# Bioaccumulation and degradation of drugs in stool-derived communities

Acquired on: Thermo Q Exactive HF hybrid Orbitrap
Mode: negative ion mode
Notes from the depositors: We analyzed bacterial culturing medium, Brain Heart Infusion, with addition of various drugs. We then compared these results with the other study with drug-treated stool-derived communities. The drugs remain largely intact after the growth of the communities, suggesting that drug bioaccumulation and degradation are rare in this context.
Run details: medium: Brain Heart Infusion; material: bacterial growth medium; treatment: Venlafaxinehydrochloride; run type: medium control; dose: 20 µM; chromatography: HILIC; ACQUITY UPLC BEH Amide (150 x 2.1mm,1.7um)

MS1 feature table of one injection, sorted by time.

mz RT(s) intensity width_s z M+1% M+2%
242.103 33 1.6e5 8 - - -
202.929 33 1.5e5 3 - - -
196.098 33 1.4e5 8 - - -
319.166 33 1.4e5 8 - - -
290.104 33 1.4e5 5 - - -
355.091 33 1.4e5 3 - - -
302.140 33 1.3e5 4 - - -
99.044 33 1.3e5 3 - - -
141.016 33 1.3e5 3 - - -
236.999 33 1.3e5 5 - - -
126.019 33 9.3e5 2 - - -
271.130 33 9.0e5 6 1 12 32
228.124 33 8.1e5 5 - - -
330.135 33 6.9e5 2 - - -
173.081 33 6.8e5 4 - - -
250.109 33 5.8e5 3 - - -
205.073 33 4.5e5 4 - - -
355.128 33 3.6e5 3 1 25 -
71.013 33 3.2e5 4 - - -
309.146 33 3.1e5 3 - - -
143.071 33 2.9e5 5 - - -
297.146 33 2.6e5 5 - - -
340.224 33 2.2e5 5 - - -
385.160 33 1.8e5 3 - - -
252.948 33 1.8e5 4 - - -
211.108 33 1.7e5 8 - - -
266.016 33 1.4e5 3 - - -
203.103 33 1.4e5 6 - - -
94.029 33 1.3e5 4 - - -
285.182 34 7.8e5 4 1 16 -
182.009 34 7.2e5 5 - - -
242.013 34 6.5e5 4 - - -
146.053 34 4.8e5 2 - - -
309.125 34 2.6e5 4 - - -
241.156 34 2.5e5 7 - - -
329.172 34 2.1e5 6 - - -
437.292 34 1.9e5 3 - - -
315.099 34 1.9e5 6 - - -
109.040 34 1.7e5 5 - - -
289.156 34 1.6e5 7 - - -
245.094 34 1.6e5 3 - - -
278.140 34 1.6e5 8 - - -
271.167 34 1.0e6 6 1 14 -
95.024 34 9.6e5 4 - - -
153.030 34 9.0e5 2 - - -
167.034 34 7.7e5 4 - - -
275.140 34 5.2e5 3 - - -
299.919 34 4.0e5 8 - - -
185.042 34 3.8e5 4 - - -
138.019 34 3.0e5 7 - - -
249.008 34 2.3e5 2 - - -
321.148 34 2.1e5 7 - - -
249.153 34 2.0e5 4 - - -
421.187 34 1.9e5 2 - - -
341.111 34 1.9e5 4 - - -
208.061 34 1.8e5 6 - - -
180.899 34 1.7e5 6 - - -
264.019 34 1.6e5 9 - - -
407.072 34 1.5e5 3 - - -
305.151 34 1.5e5 4 - - -
179.046 34 1.4e5 5 - - -
239.104 34 1.4e5 6 - - -
61.987 35 1.0e6 5 - - -
216.980 35 5.6e5 5 - - -
174.059 35 3.9e5 7 - - -
273.088 35 3.2e5 6 - - -
257.984 35 2.2e5 4 - - -
258.098 35 1.7e5 4 - - -
159.066 35 5.9e5 7 - - -
199.978 35 2.7e5 3 - - -
143.051 35 2.4e5 3 - - -
184.043 35 2.1e5 6 - - -
275.039 35 1.6e5 3 - - -
199.108 35 1.4e5 5 - - -
286.141 35 1.3e5 6 - - -
255.129 35 9.1e5 4 - - -
229.033 35 8.4e5 3 1 11 -
207.051 35 3.9e5 4 - - -
244.029 35 3.1e5 3 - - -
333.028 35 2.9e5 2 - - -
317.172 35 2.9e5 5 - - -
128.071 35 2.8e5 6 - - -
147.044 35 2.5e5 5 - - -
172.140 35 2.0e5 5 - - -
278.103 35 1.7e5 6 - - -
245.007 35 1.7e5 2 - - -
227.092 35 1.7e5 2 - - -
326.209 35 1.6e5 5 - - -
301.091 35 1.6e5 2 - - -
71.049 35 1.6e5 3 - - -
197.022 35 1.3e5 3 - - -
186.023 36 1.3e6 4 1 9 -
260.970 36 1.1e6 3 1 7 -
257.114 36 8.4e5 4 1 11 -
323.099 36 8.1e5 2 - - -
279.109 36 3.4e5 3 - - -
301.974 36 3.0e5 3 - - -
199.072 36 2.9e5 3 - - -
274.093 36 2.8e5 5 - - -
377.018 36 2.8e5 2 - - -
421.162 36 2.6e5 2 - - -
334.151 36 2.2e5 2 - - -
168.066 36 2.1e5 7 - - -
224.056 36 1.9e5 5 - - -
345.081 36 1.9e5 2 - - -
250.941 36 1.8e5 3 - - -
227.104 36 1.6e5 8 - - -
289.974 36 1.4e5 3 - - -
171.066 36 1.4e5 4 - - -
162.982 36 1.4e5 27 - - -
124.991 36 1.4e5 4 - - -
305.114 36 1.4e6 6 1 20 -
142.032 36 1.2e6 4 - - -
220.098 36 7.2e5 6 1 19 -
228.034 36 6.2e5 6 - - -
272.093 36 3.5e5 11 - - -
295.086 36 3.4e5 2 - - -
198.077 36 3.4e5 6 - - -
202.072 36 3.3e5 4 - - -
108.045 36 2.9e5 5 - - -
262.109 36 2.9e5 7 - - -
127.000 36 2.8e5 5 - - -
204.070 36 2.7e5 3 - - -
245.096 36 2.5e5 6 - - -
180.030 36 2.4e5 7 - - -
123.019 36 2.3e5 3 - - -
339.156 36 2.3e5 6 - - -
175.097 36 1.8e5 3 - - -
139.039 36 1.7e5 6 - - -
303.138 36 1.4e5 4 - - -
271.109 36 1.3e5 5 - - -
485.277 36 1.3e5 5 - - -
295.130 36 1.3e5 9 - - -
220.061 36 1.3e5 7 - - -
257.151 37 1.4e6 6 1 10 -
202.965 37 5.4e5 3 - - -
180.981 37 4.2e5 9 - - -
171.027 37 3.8e5 3 - - -
451.293 37 3.2e5 6 - - -
212.038 37 2.8e5 4 - - -
185.962 37 2.5e5 3 - - -
241.029 37 2.4e5 4 - - -
216.124 37 1.9e5 9 - - -
345.203 37 1.8e5 3 - - -
355.020 37 1.4e5 20 - - -
157.011 37 1.3e5 3 - - -
78.985 37 4.7e5 4 - - -
303.156 37 4.6e5 5 - - -
206.997 37 3.7e5 5 - - -
283.166 37 2.6e5 6 - - -
240.086 37 2.5e5 4 - - -
286.091 37 1.8e5 5 - - -
371.144 37 1.5e5 7 - - -
274.039 37 1.4e5 6 - - -
111.957 37 1.4e5 7 - - -
140.071 37 1.4e5 13 - - -
125.024 38 4.3e5 5 - - -
288.109 38 2.5e5 3 - - -
318.028 38 1.8e5 4 - - -
139.051 38 8.4e5 4 - - -
349.137 38 2.5e5 3 - - -
445.194 38 1.9e5 2 - - -
404.105 38 1.8e5 7 - - -
189.858 38 1.1e6 7 - - -
334.162 38 5.1e5 4 - - -
178.965 38 3.4e5 3 - - -
235.093 38 2.7e5 3 - - -
257.076 38 2.1e5 3 - - -
320.146 39 1.3e6 4 - - -
144.045 39 8.4e5 5 - - -
293.097 39 1.9e5 7 - - -
394.141 39 1.8e5 6 - - -
322.104 39 1.4e5 4 - - -
306.131 39 4.0e5 7 - - -
352.009 39 2.1e5 3 - - -
167.931 39 1.9e5 8 - - -
141.867 39 1.8e5 7 - - -
131.034 40 1.2e6 2 - - -
145.050 40 9.2e5 3 - - -
168.886 40 8.9e5 5 - - -
290.869 40 6.4e5 4 - - -
207.918 40 5.7e5 5 - - -
212.884 40 5.2e5 5 - - -
292.896 40 2.6e5 4 - - -
162.939 40 2.5e5 5 - - -
257.819 40 2.0e5 7 - - -
191.855 40 1.9e5 8 - - -
163.928 40 1.6e5 5 - - -
364.173 40 1.4e5 5 - - -
248.922 40 1.1e6 6 - - -
224.909 40 6.2e5 5 - - -
195.935 40 6.0e5 5 - - -
245.895 40 4.7e5 4 - - -
195.953 40 3.1e5 5 - - -
240.902 40 3.1e5 4 - - -
122.893 40 3.0e5 5 - - -
263.850 40 2.8e5 5 - - -
308.966 40 1.8e5 4 - - -
185.865 40 1.4e5 7 - - -
265.847 40 1.3e5 5 - - -
